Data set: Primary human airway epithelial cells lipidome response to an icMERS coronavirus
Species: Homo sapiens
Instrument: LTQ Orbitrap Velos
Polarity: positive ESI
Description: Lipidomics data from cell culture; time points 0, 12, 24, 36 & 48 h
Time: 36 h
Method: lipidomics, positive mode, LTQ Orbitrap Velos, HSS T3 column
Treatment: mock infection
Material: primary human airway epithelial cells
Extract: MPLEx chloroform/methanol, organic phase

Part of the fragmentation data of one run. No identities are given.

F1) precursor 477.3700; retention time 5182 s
Peak m/z;Int.
97.1000;51
102.1271;47
137.0564;65
177.1160;43
292.3466;43
302.9094;89
304.9059;50
320.9185;234
322.9124;95
357.1515;47
358.8427;300
360.8374;89
417.8561;999
418.8560;369
419.8517;270
420.7716;73
435.8657;56
452.7591;97

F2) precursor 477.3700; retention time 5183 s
Peak m/z;Int.
111.1326;54
211.1577;61
249.8043;53
255.0408;70
271.1993;61
305.2256;73
329.3174;62
345.1699;64
358.1788;85
359.0554;133
360.2659;56
375.4041;87
376.3068;72
389.0028;139
389.9316;63
392.1160;110
393.1406;206
415.1982;55
417.0776;308
418.0369;249
419.1514;294
420.1785;170
431.4341;84
433.3014;140
434.5078;250
435.7187;176
436.4977;81
440.2271;54
441.3244;74
442.3590;132
446.9930;62
449.0372;71
458.7970;218
459.5229;951
460.3188;999
461.3687;122

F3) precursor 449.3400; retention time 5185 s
Peak m/z;Int.
99.8919;488
109.1011;710
121.8469;626
123.1160;766
135.0600;486
137.9992;707
149.0230;999
158.9956;520
167.0428;698
168.9902;545
340.7285;489

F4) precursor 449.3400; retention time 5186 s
Peak m/z;Int.
142.1800;151
143.1707;73
211.0395;76
267.1594;86
290.2370;123
291.2182;115
302.1993;62
304.0074;48
308.2605;120
315.2111;58
337.3341;85
343.1843;69
349.2256;158
361.1996;68
364.1753;107
365.1649;106
366.9251;81
369.2735;59
375.3574;88
379.3149;57
386.6889;64
389.2668;448
390.0499;47
391.1714;237
392.1019;123
403.3662;80
406.3688;81
407.3364;118
413.4196;185
419.7295;71
421.3632;59
431.4172;999
432.3857;177
433.1319;202
434.4605;59
440.8400;48

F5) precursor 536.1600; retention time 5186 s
Peak m/z;Int.
149.0444;431
167.0550;146
221.0837;102
223.0629;103
239.0944;53
281.0503;557
299.0609;999
302.9078;91
304.9034;42
320.9185;161
322.9139;77
341.0168;76
344.9755;141
358.8427;92
359.0275;161
415.0354;513
417.8561;445
433.8503;62
434.8588;87
451.8614;115
476.7575;105
476.8690;926
503.1063;88

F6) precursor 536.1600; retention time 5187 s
Peak m/z;Int.
281.0954;222
476.8604;54
503.1562;341
519.1698;999

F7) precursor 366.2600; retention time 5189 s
Peak m/z;Int.
95.1091;50
124.1194;43
132.0905;48
137.1137;51
140.1130;42
142.1827;57
154.1599;166
181.1678;99
185.1045;47
191.1996;65
209.0403;52
217.1152;42
225.1343;94
237.1903;43
239.1810;54
242.1864;60
250.2110;99
260.2151;55
264.0728;71
268.3169;101
279.1764;76
281.1329;239
282.1007;45
294.2417;91
303.2273;112
304.0628;101
306.1231;436
307.0467;158
308.1994;360
309.0091;486
321.1908;146
324.0660;136
331.2477;85
333.1834;51
348.3636;999
349.2911;650

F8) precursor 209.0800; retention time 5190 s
Peak m/z;Int.
148.9821;795
151.1386;63
152.1502;133
166.1297;75
167.0112;505
190.9958;999
192.0004;48

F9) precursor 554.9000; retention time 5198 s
Peak m/z;Int.
313.2848;45
470.2528;102
494.9166;92
495.6056;60
496.4672;53
497.3252;83
536.5727;221
537.7598;999
538.5154;97

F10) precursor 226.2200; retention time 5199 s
Peak m/z;Int.
124.1005;58
125.1342;65
137.0741;43
140.1110;165
141.1568;59
150.1107;60
151.0976;45
153.1734;54
166.1223;410
167.1413;364
168.1019;117
169.1904;71
182.2010;45
183.0562;114
184.0111;166
185.0172;67
208.1530;999
209.1122;258

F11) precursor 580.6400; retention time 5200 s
Peak m/z;Int.
268.2751;88
296.3500;151
297.2815;55
301.1448;225
302.1755;98
324.4046;128
325.3926;42
352.3813;49
357.2803;52
367.9977;43
377.3860;48
387.2623;82
419.9497;71
451.4009;47
495.2275;124
496.2216;163
498.1968;42
517.1349;51
519.3207;42
520.3302;129
521.2526;224
522.2379;100
523.1177;91
524.0306;45
534.3905;43
536.1353;55
537.2292;46
538.1930;117
545.4241;92
562.5906;999
563.6575;895
564.5715;44
571.4078;50
572.2043;48

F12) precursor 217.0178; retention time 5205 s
Peak m/z;Int.
155.1137;61
157.0998;999
157.9396;252
173.1323;76
175.0961;117
176.0247;581
183.1455;42
198.2195;76
199.0855;262
199.8329;80
